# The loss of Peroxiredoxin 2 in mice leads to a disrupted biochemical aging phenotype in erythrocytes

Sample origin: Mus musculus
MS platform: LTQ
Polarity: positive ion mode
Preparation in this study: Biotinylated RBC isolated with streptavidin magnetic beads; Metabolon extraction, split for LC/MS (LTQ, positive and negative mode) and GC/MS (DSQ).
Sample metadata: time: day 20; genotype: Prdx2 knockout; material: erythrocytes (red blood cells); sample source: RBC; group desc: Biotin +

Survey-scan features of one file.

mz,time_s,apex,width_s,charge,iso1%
536.3,286,5.3e4,2,1,28
624.4,286,4.5e4,2,-,-
517.5,286,1.8e4,3,-,-
518.6,286,1.6e4,6,-,-
349.4,286,1.4e4,2,-,-
322.8,286,1.4e4,5,-,-
321.4,286,1.1e4,3,-,-
372.2,286,9.9e3,10,-,-
307.2,287,5.9e4,2,-,-
806.7,287,5.0e4,2,1,37
798.1,287,2.6e4,2,-,-
642.0,287,6.1e4,2,-,-
652.2,287,6.1e4,2,-,-
651.1,287,5.1e4,2,-,-
260.1,287,3.5e4,4,-,-
193.1,287,2.9e4,11,-,-
532.6,287,2.9e4,2,-,-
828.3,287,2.9e4,3,-,-
813.2,287,2.7e4,1,-,-
545.8,287,2.5e4,3,-,-
832.6,287,1.4e4,2,-,-
822.0,288,4.7e4,2,-,-
833.1,288,4.5e4,2,-,-
555.3,288,4.4e4,2,-,-
654.1,288,4.2e4,2,-,-
838.2,288,4.0e4,4,-,-
817.8,288,3.6e4,1,-,-
827.2,288,3.2e4,2,-,-
839.8,288,2.6e4,2,-,-
341.2,288,9.8e3,3,-,-
113.2,288,9.4e3,12,-,-
672.3,288,6.3e4,1,-,-
668.8,288,5.3e4,2,-,-
547.2,288,5.2e4,5,-,-
675.8,288,5.1e4,2,-,-
843.7,288,1.9e4,1,-,-
810.3,288,1.9e4,3,-,-
834.5,288,1.7e4,5,-,-
861.6,288,6.1e4,1,-,-
567.7,288,5.5e4,2,-,-
